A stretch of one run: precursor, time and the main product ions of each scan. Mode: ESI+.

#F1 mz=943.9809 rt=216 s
strong (>30%): 252.058 268.031 296.834 308.097 342.946 395.114 436.348 436.726 437.138 443.939 467.049 475.101 479.109 512.953 539.787 541.068 541.166 578.782 580.805 584.884 588.987 647.075 683.905 698.804 741.956 805.515 832.105 905.968

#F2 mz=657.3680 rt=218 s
strong (>30%): 107.970 218.908 313.899 339.849 373.812 459.821 495.785 539.297 543.826 655.282 657.367
medium (5-30%): 294.893 306.837 352.084 372.947 378.823 465.953 495.816 653.449
weak (<5%): 569.133

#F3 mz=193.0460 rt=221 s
strong (>30%): 97.995 109.029 133.032 150.033 165.056 178.023 179.025 193.045
medium (5-30%): 117.963 122.040 161.969 180.206
weak (<5%): 165.891 189.813

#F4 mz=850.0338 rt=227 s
strong (>30%): 141.175 234.016 249.905 336.953 365.074 464.875 521.039 589.779 624.751 640.927 675.969 808.010 808.098 809.000
medium (5-30%): 532.735 541.930 563.958 635.989 717.222 740.341

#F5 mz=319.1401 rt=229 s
strong (>30%): 286.111 301.136 304.126 319.145
medium (5-30%): 107.081 129.058 184.077 215.999 227.054 230.099 232.114 246.988 247.116 259.124 269.075 270.179 274.096 275.115 276.092 276.123 285.100 286.144 287.111 289.094 294.750 302.140 305.120 317.125

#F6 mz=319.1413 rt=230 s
strong (>30%): 285.125 286.119 301.136 319.144
medium (5-30%): 100.999 128.879 155.822 159.091 203.934 234.942 235.086 236.106 257.114 258.082 259.114 261.933 269.109 270.117 272.123 273.102 275.119 275.264 284.097 299.122 303.119 304.120 305.117 317.128

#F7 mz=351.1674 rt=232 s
strong (>30%): 301.135 319.147 351.171
medium (5-30%): 106.115 132.039 144.912 203.255 227.051 253.885 258.113 260.798 270.100 273.107 276.122 284.688 285.113 286.112 287.111 293.954 302.100 302.111 304.124 305.129 307.144 308.153 320.146 333.179 336.147

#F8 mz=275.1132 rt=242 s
strong (>30%): 119.085 146.910 160.972 165.906 206.094 231.091 232.091 233.107 275.117
medium (5-30%): 138.907 155.001 161.036 180.923 194.901 198.942 234.955 260.082 262.143

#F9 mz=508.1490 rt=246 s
strong (>30%): 133.095 146.098 158.926 167.808 173.856 179.004 206.042 217.937 223.115 235.086 277.176 318.912 324.908 325.058 329.838 333.902 337.103 341.249 348.017 374.131 380.413 425.326 437.121 438.129 439.132 489.270 504.710 508.156

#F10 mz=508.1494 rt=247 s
strong (>30%): 211.810 437.119 438.120 439.121 508.154
medium (5-30%): 102.066 180.054 189.041 215.041 221.057 223.154 223.910 224.103 266.963 278.862 286.973 309.871 311.078 327.071 406.783 426.974 431.063 436.864 440.123 444.010 467.845 505.319 505.354

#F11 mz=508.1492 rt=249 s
strong (>30%): 223.108 384.142 409.030 412.107 437.120 438.136 508.151
medium (5-30%): 113.139 209.978 233.901 240.917 275.089 280.040 343.912 353.875 373.082 419.090 420.075 436.149 436.710 438.176 439.110 440.127 464.155

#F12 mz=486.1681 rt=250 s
strong (>30%): 112.076 137.072 155.017 199.107 201.124 210.061 258.059 367.138 438.174
medium (5-30%): 102.042 113.080 134.068 138.091 150.090 155.119 159.109 165.071 165.105 167.081 168.049 184.091 207.055 226.116 299.106 300.101 364.197 392.196 439.178

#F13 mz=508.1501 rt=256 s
strong (>30%): 437.117 438.118 508.156
medium (5-30%): 97.064 98.066 112.035 203.999 223.106 233.101 245.087 260.984 275.093 279.943 280.049 281.133 291.710 334.059 339.002 366.114 375.087 394.106 419.111 420.113 432.395 437.001 439.123 440.120 462.155

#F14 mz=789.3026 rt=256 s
strong (>30%): 403.129 404.121 409.173
medium (5-30%): 169.100 230.994 248.034 250.035 264.025 288.807 326.848 338.948 355.071 366.156 370.104 387.177 388.904 393.075 397.095 400.080 406.189 410.210 413.055 419.069 433.066 487.027 545.039 602.463 786.748

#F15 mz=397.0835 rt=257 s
strong (>30%): 127.088 326.048 355.063 397.086
medium (5-30%): 102.888 103.922 153.861 156.069 179.068 198.962 219.020 228.004 231.003 254.070 258.060 266.017 280.043 314.174 321.059 327.048 329.052 332.028 337.045 353.127 354.887 356.084 357.061 372.882

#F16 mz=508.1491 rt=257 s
strong (>30%): 437.117 438.119 508.152
medium (5-30%): 112.036 157.804 160.002 183.039 185.162 203.068 223.111 256.037 258.057 280.037 281.049 286.943 327.039 344.791 351.106 384.349 385.653 394.102 419.066 419.117 436.286 439.128 440.503 461.163 485.325

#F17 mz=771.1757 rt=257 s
strong (>30%): 231.104 259.098 326.051 370.171 387.192 388.195 397.086
medium (5-30%): 147.848 155.014 157.839 233.121 242.811 260.274 265.113 280.923 325.066 325.123 328.062 384.095 385.188 390.169 399.082 400.086 409.177 410.186 446.009 527.045 532.598

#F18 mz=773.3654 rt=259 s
strong (>30%): 387.190
medium (5-30%): 127.091 139.092 169.095 177.922 180.012 189.085 222.910 231.098 239.255 280.057 301.130 324.155 338.754 342.810 343.791 357.133 382.906 387.054 388.194 389.194 397.078 409.172 419.066 464.700 532.727 551.143 603.294

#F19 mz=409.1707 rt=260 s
strong (>30%): 180.873 231.106 409.177
medium (5-30%): 104.866 112.849 117.007 128.062 128.083 149.068 151.954 173.054 185.062 200.081 205.101 208.087 222.085 229.083 231.018 231.081 231.136 259.104 269.059 299.119 324.173 352.159 355.101 357.080 359.940

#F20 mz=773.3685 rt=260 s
strong (>30%): 387.193
medium (5-30%): 112.076 127.086 141.104 169.098 231.101 259.093 300.117 342.174 370.165 371.168 388.198 389.198 409.170
weak (<5%): 128.087 129.101 189.062 203.108 231.139 239.852 260.011 260.106 261.108 314.180 342.042 343.176 345.154 410.168

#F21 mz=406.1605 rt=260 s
strong (>30%): 112.075 127.084 129.105 133.036 136.009 141.021 167.049 173.049 178.052 181.060 183.038 189.085 195.054 200.084 203.110 204.107 213.075 217.086 222.073 231.083 258.015 303.053 328.112 328.159 342.128 342.239 349.110 355.101

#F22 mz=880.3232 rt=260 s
strong (>30%): 409.174 410.178
medium (5-30%): 107.969 132.992 252.941 268.983 356.918 372.935 387.202 401.051 409.726 412.170 425.142 442.088 443.160 462.163 469.095 494.171 495.067 495.147 495.234 506.156 507.146 576.548 716.045 760.657 849.859 878.486

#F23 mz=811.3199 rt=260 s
strong (>30%): 154.118 261.065 398.127 409.172 410.182 425.154 425.228 426.149 427.135 430.155 523.961 655.002 733.259
medium (5-30%): 165.056 288.915 311.134 339.178 382.824 388.209 399.932 412.184 444.392 462.159 503.571 585.125 591.071 610.988 613.554

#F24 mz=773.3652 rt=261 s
strong (>30%): 387.191 409.177
medium (5-30%): 100.857 110.071 112.079 125.084 137.982 142.104 169.102 182.988 187.773 190.089 231.094 232.106 250.028 259.102 260.104 276.123 278.041 301.914 339.926 349.411 359.213 369.197 370.182 373.204 388.185 410.176

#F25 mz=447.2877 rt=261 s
strong (>30%): 122.108 171.042 183.039 190.093 192.041 201.988 231.102 271.148 276.110 312.941 341.241 341.727 364.014 370.104 373.275 419.766 443.716 444.153

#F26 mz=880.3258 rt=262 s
strong (>30%): 279.118 409.165 458.891 511.088 829.850
medium (5-30%): 234.930 324.922 340.921 344.252 351.804 360.854 379.843 410.173 505.994 507.060 578.791 579.750 594.099 635.743 646.027 673.550 688.749 707.109 744.968 777.047 837.591 858.216 865.742

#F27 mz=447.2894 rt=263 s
strong (>30%): 123.042 145.099 179.033 185.801 193.058 244.928 245.105 273.109 283.142 291.119 301.105 302.945 313.212 314.990 327.373 358.156 447.292
medium (5-30%): 135.001 143.028 213.107 219.108 245.078 259.091 292.118 330.098 348.263 387.186 432.883

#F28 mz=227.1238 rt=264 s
strong (>30%): 101.917 101.951 111.982 116.932 119.956 155.105 178.070 200.112 211.066
medium (5-30%): 120.952 150.976 166.959 187.030 213.825 213.945

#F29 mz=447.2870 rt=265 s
strong (>30%): 125.040 173.073 175.008 212.103 219.096 245.080 287.003 292.131 311.007 323.231 332.050 380.165 386.849 447.288
medium (5-30%): 230.863 232.930 257.079 310.909 415.199

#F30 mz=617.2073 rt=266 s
strong (>30%): 132.036 201.124 258.064 259.064
medium (5-30%): 104.054 112.079 137.088 144.977 169.077 200.991 202.125 206.019 233.085 260.053 262.949 282.155 287.064 309.006 378.970 381.159 404.938 411.113 428.785 455.996 498.838 537.352 546.075 569.222

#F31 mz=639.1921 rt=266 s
strong (>30%): 112.959 129.993 217.094 246.960 251.128 264.883 280.039 280.910 333.099 349.114 374.178 377.832 381.132 387.167 411.072 411.086 412.086 439.075 442.812 466.838 475.266 535.642 555.088 557.877 568.152 570.151 597.850 639.195

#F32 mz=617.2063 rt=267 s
strong (>30%): 112.076 201.123 258.061
medium (5-30%): 123.940 169.087 175.037 193.038 202.124 203.124 210.060 211.075 227.822 229.107 259.056 260.065 281.096 286.057 314.107 326.841 332.162 342.109 395.165 409.182 423.735 457.145 474.784 503.789 569.212

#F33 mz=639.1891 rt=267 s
strong (>30%): 251.090 278.872 307.053 326.902 348.872 362.001 363.085 374.194 377.009 408.040 413.069 439.217 447.250 456.855 483.795 485.166 491.994 493.010 500.823 528.924 545.345 550.143 551.133 568.153 569.188 569.435 571.170 591.742

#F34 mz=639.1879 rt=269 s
strong (>30%): 568.156 569.148 639.195
medium (5-30%): 207.052 239.076 268.038 276.070 280.035 288.861 296.934 330.254 334.066 354.146 363.096 370.843 374.194 375.087 381.134 411.069 413.081 435.168 440.102 445.064 450.814 483.030 550.162 569.321 570.137

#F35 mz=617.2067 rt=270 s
strong (>30%): 201.125 258.063
medium (5-30%): 112.077 134.899 139.088 142.073 169.948 171.852 202.123 206.051 206.105 210.057 227.132 257.866 259.064 260.057 261.057 282.105 286.057 341.085 379.917 381.134 432.900 528.152 566.348 571.194 572.303 572.660

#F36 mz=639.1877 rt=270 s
strong (>30%): 280.043 411.083 412.088 568.161 569.170 639.193
medium (5-30%): 134.015 188.139 199.148 203.076 240.926 258.070 281.038 282.042 283.108 322.862 337.151 343.075 351.924 412.135 413.081 438.221 439.080 441.105 483.192 570.155 571.185 637.175

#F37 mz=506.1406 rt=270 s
strong (>30%): 258.063 259.064 260.068 261.112
medium (5-30%): 135.082 136.083 155.006 169.080 191.981 200.893 210.062 221.119 232.005 239.095 255.983 257.785 257.936 259.857 260.756 265.178 288.912 301.973 374.995 392.851 411.982 425.852 426.189 494.023

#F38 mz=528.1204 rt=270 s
strong (>30%): 206.901 219.946 224.894 245.960 261.033 261.113 283.944 288.161 292.863 301.150 322.176 326.049 343.097 343.942 357.170 395.902 397.004 411.081 448.977 449.496 457.091 458.093 459.096 510.320 528.125
medium (5-30%): 329.332 437.001 526.141

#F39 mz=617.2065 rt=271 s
strong (>30%): 112.075 201.126 258.063
medium (5-30%): 112.090 122.064 155.014 164.060 201.048 203.132 210.059 237.065 256.063 258.128 259.067 260.063 261.108 277.074 279.002 281.087 287.051 303.899 313.064 347.892 381.136 382.137 390.114 445.081 550.863

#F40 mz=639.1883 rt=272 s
strong (>30%): 170.220 202.072 213.020 254.873 288.141 304.215 320.126 366.811 382.163 397.110 402.407 411.076 412.079 433.099 439.080 483.168 522.614 550.144 568.156 569.218 570.149 571.138 573.461 579.314 626.240 637.607
medium (5-30%): 112.976 308.140

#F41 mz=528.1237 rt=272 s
strong (>30%): 326.053 439.072 457.086 458.109 528.122
medium (5-30%): 224.157 224.915 243.081 261.110 306.360 324.051 327.032 328.040 337.001 339.215 340.022 360.027 365.075 377.899 381.133 395.194 405.259 410.102 411.090 412.071 459.093 508.276 525.288

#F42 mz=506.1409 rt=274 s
strong (>30%): 155.015 210.053 258.063
medium (5-30%): 102.038 131.874 139.088 154.059 157.015 167.044 169.085 202.088 211.069 218.110 236.088 246.010 256.018 259.067 261.052 262.051 281.083 283.012 312.360 313.209 323.213 353.999 383.701 408.881 483.428

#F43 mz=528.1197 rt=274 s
strong (>30%): 326.050 457.089
medium (5-30%): 110.975 111.092 146.081 147.060 252.989 280.043 292.948 305.132 305.747 323.943 327.055 328.049 329.057 329.133 332.888 347.179 351.080 357.106 381.138 404.394 439.067 456.094 458.090 459.090 504.750
weak (<5%): 327.309

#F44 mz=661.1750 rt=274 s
strong (>30%): 245.087 288.155 288.922 312.286 317.106 376.125 376.993 379.831 381.129 404.006 405.126 495.253 563.812 571.180 661.183
medium (5-30%): 164.018 304.100 342.857 361.055 377.117 386.106 386.282 403.186 430.514 437.301 501.028 554.086 616.189

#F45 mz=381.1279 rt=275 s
strong (>30%): 140.913 166.907 221.021 222.046 235.089 251.077 263.111 265.937 273.333 301.147 304.857 308.901 312.987 318.202 321.116 335.089 341.223 379.269 381.130
medium (5-30%): 102.918 170.080 213.107 243.957 279.118 290.694 333.117 342.073

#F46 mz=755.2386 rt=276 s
strong (>30%): 172.871 178.004 329.899 397.103 520.777 603.885
medium (5-30%): 133.985 210.974 283.022 385.911 391.841 398.107 399.102 400.095 417.242 432.213 517.086 524.968 541.018 602.199 621.949 622.366 623.747 625.478 650.817 656.363 733.356 753.718

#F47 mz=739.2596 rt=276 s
strong (>30%): 269.039 282.978 309.917 381.131 556.816
medium (5-30%): 307.110 319.866 319.908 323.006 348.887 381.169 382.015 382.138 384.778 385.117 399.044 445.118 468.922 474.828 482.077 485.868 496.384 526.780 547.728 587.887 593.168 677.135 678.166

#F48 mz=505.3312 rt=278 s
strong (>30%): 505.335
medium (5-30%): 111.984 124.034 158.964 191.972 252.885 255.073 282.246 293.207 336.917 350.927 361.876 374.837 376.129 380.449 383.077 410.847 417.795 492.458 503.415 503.781
weak (<5%): 125.840 181.972 208.863 324.700 340.081 377.837 428.818

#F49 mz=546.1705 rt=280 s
strong (>30%): 112.077 129.980 130.082 156.019 169.077 239.076 247.934 258.062 262.053 282.858 295.841 297.126 372.951 398.821 441.406 456.065 498.203 529.557
medium (5-30%): 128.954 131.053 145.846 211.950 248.915 339.076 341.245 472.113 507.096

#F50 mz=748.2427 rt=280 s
strong (>30%): 112.081 139.088 200.005 201.087 201.125 210.059 243.941 252.182 258.047 260.059 286.060 298.864 332.170 343.968 384.825 388.794 390.108 417.088 440.825 536.827 572.741 574.438 574.753 577.792 593.134
medium (5-30%): 259.059 361.713 369.098

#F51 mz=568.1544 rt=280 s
strong (>30%): 287.010 338.885 340.940 352.839 364.151 380.414 389.288 411.146 411.182 412.135 421.162 434.156 440.085 457.073 475.253 483.227 553.706 565.344 565.657
medium (5-30%): 381.766 461.812

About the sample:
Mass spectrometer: maXis
Run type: standard
Method: Bruker maXis qTOF, positive ESI, C18 reversed phase LC-MS/MS
Study: NIH Natural Products Library
MassIVE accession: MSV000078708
